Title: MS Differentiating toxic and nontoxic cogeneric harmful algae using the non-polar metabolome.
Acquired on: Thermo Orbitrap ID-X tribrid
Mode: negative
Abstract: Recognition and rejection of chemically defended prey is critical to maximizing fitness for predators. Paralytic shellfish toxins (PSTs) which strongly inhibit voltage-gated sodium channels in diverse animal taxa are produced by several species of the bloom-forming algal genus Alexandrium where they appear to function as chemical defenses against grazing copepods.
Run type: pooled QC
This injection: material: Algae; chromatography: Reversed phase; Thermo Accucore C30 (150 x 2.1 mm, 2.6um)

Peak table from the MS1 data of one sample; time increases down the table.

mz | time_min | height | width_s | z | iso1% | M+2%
542.491 | 5.71 | 1.3e5 | 4 | - | - | -
705.512 | 5.72 | 1.5e5 | 5 | 1 | 35 | -
767.571 | 5.72 | 1.3e5 | 3 | 1 | 45 | -
731.528 | 5.73 | 1.8e5 | 8 | - | - | -
723.484 | 5.73 | 1.4e5 | 7 | 1 | 56 | -
891.578 | 5.74 | 1.4e5 | 6 | 1 | 74 | -
1361.288 | 5.75 | 7.8e5 | 4 | 1 | 103 | -
973.512 | 5.75 | 7.4e5 | 6 | 1 | 75 | 34
1832.050 | 5.75 | 4.7e5 | 4 | 1 | 141 | -
1054.529 | 5.75 | 3.8e5 | 6 | 1 | 46 | -
691.500 | 5.75 | 2.0e5 | 4 | - | - | -
961.496 | 5.75 | 1.8e5 | 4 | 1 | 60 | -
1080.557 | 5.75 | 1.6e5 | 4 | 1 | 89 | -
1115.540 | 5.75 | 1.5e5 | 5 | 1 | 55 | -
799.515 | 5.75 | 1.3e5 | 4 | - | - | -
976.512 | 5.76 | 2.7e5 | 6 | 1 | 38 | -
1000.529 | 5.76 | 2.6e5 | 6 | 1 | 82 | 28
815.590 | 5.76 | 1.9e5 | 7 | 1 | 63 | -
1095.523 | 5.76 | 1.7e5 | 4 | 1 | 82 | -
1896.083 | 5.76 | 1.2e5 | 5 | 1 | 160 | -
1119.515 | 5.77 | 2.9e5 | 7 | 1 | 82 | -
1991.073 | 5.77 | 1.7e5 | 3 | 1 | 97 | -
200.859 | 5.77 | 1.2e5 | 7 | - | - | -
988.547 | 5.78 | 4.0e5 | 6 | - | - | -
705.579 | 5.79 | 4.3e5 | 4 | 1 | 44 | -
841.605 | 5.79 | 2.9e5 | 6 | 1 | 81 | 19
628.552 | 5.79 | 1.5e5 | 6 | 1 | 60 | -
778.561 | 5.79 | 1.3e5 | 4 | 1 | 60 | -
696.539 | 5.79 | 1.3e5 | 6 | - | - | -
909.593 | 5.79 | 1.2e5 | 5 | - | - | -
969.524 | 5.79 | 1.2e5 | 5 | - | - | -
1133.530 | 5.79 | 1.2e5 | 6 | 1 | 98 | -
173.436 | 5.80 | 1.8e5 | 11 | - | - | -
212.911 | 5.80 | 1.5e5 | 32 | - | - | -
1549.083 | 5.81 | 2.1e5 | 4 | 1 | 137 | 99
988.710 | 5.82 | 2.6e5 | 5 | 1 | 73 | 24
600.512 | 5.82 | 2.5e5 | 5 | 1 | 53 | 36
678.529 | 5.83 | 6.8e5 | 4 | 1 | 32 | 10
1399.326 | 5.83 | 1.5e5 | 3 | 1 | 56 | -
825.604 | 5.83 | 1.2e5 | 6 | - | - | -
804.576 | 5.83 | 6.2e5 | 5 | 1 | 52 | 14
749.605 | 5.83 | 2.0e5 | 6 | 1 | 62 | -
921.503 | 5.84 | 2.1e5 | 6 | 1 | 85 | -
789.565 | 5.84 | 1.8e5 | 5 | 1 | 55 | -
775.621 | 5.85 | 1.9e5 | 5 | 1 | 63 | -
608.526 | 5.85 | 1.2e5 | 4 | - | - | -
680.515 | 5.86 | 6.5e5 | 5 | - | - | -
967.509 | 5.86 | 3.7e5 | 5 | 1 | 70 | -
748.503 | 5.86 | 2.3e5 | 4 | - | - | -
750.550 | 5.86 | 1.6e5 | 6 | 1 | 52 | -
682.562 | 5.87 | 6.5e5 | 4 | 1 | 51 | 12
1258.005 | 5.87 | 4.2e5 | 4 | 1 | 92 | 44
1576.047 | 5.87 | 2.1e5 | 4 | 1 | 114 | 71
1293.298 | 5.87 | 1.2e5 | 5 | 1 | 113 | 108
1284.004 | 5.87 | 1.2e5 | 3 | 1 | 51 | -
551.517 | 5.88 | 4.0e5 | 5 | 1 | 45 | -
1123.710 | 5.88 | 1.4e5 | 5 | 1 | 72 | -
827.589 | 5.89 | 1.6e5 | 4 | 1 | 43 | -
1662.871 | 5.89 | 1.3e5 | 3 | 1 | 126 | 66
838.307 | 5.90 | 5.0e5 | 5 | 1 | 43 | -
259.002 | 5.90 | 1.6e5 | 21 | - | - | -
663.629 | 5.91 | 2.4e5 | 18 | - | - | -
487.020 | 5.91 | 1.5e5 | 26 | - | - | -
830.592 | 5.92 | 3.1e5 | 6 | 1 | 51 | 16
159.975 | 5.92 | 2.3e5 | 7 | - | - | -
291.008 | 5.92 | 1.6e5 | 23 | - | - | -
699.568 | 5.92 | 1.2e5 | 4 | 1 | 47 | -
707.527 | 5.93 | 3.3e5 | 5 | 1 | 42 | -
999.697 | 5.93 | 1.5e5 | 7 | 1 | 75 | -
1033.666 | 5.93 | 1.3e5 | 4 | 1 | 55 | -
1346.750 | 5.94 | 3.2e5 | 5 | 1 | 82 | 32
1368.731 | 5.94 | 1.4e5 | 5 | 1 | 84 | -
997.555 | 5.95 | 2.4e5 | 6 | 1 | 69 | 25
664.633 | 5.95 | 1.4e5 | 13 | - | - | -
709.562 | 5.96 | 1.9e5 | 5 | 1 | 42 | -
1382.749 | 5.96 | 1.3e5 | 7 | 1 | 78 | 41
986.707 | 5.96 | 1.2e5 | 6 | 1 | 48 | -
677.645 | 5.97 | 1.6e5 | 7 | 1 | 31 | -
977.490 | 5.97 | 1.3e5 | 4 | 1 | 69 | -
818.660 | 5.98 | 1.3e5 | 6 | - | - | -
633.619 | 6.00 | 4.0e5 | 14 | 1 | 44 | -
1255.701 | 6.00 | 2.3e5 | 6 | 1 | 83 | 33
731.528 | 6.00 | 1.4e5 | 6 | - | - | -
817.657 | 6.01 | 2.6e5 | 7 | - | - | -
667.515 | 6.02 | 2.2e5 | 5 | 1 | 45 | -
341.004 | 6.02 | 1.7e5 | 22 | - | - | -
647.635 | 6.02 | 1.3e5 | 6 | 1 | 50 | -
785.536 | 6.03 | 2.5e5 | 5 | 1 | 57 | -
1063.563 | 6.04 | 2.3e5 | 4 | 1 | 74 | -
716.552 | 6.04 | 2.3e5 | 5 | - | - | -
998.577 | 6.04 | 1.8e5 | 4 | 1 | 58 | -
1375.300 | 6.04 | 1.2e5 | 6 | 1 | 126 | -
239.060 | 6.06 | 1.9e5 | 9 | - | - | -
323.013 | 6.06 | 1.7e5 | 21 | - | - | -
299.099 | 6.07 | 4.0e5 | 21 | - | - | -
719.594 | 6.08 | 3.8e5 | 6 | 1 | 45 | 13
1147.713 | 6.09 | 5.5e5 | 5 | 1 | 70 | 23
358.994 | 6.09 | 1.4e5 | 19 | - | - | -
345.104 | 6.10 | 1.9e5 | 18 | - | - | -
791.616 | 6.10 | 1.9e5 | 5 | 1 | 53 | -
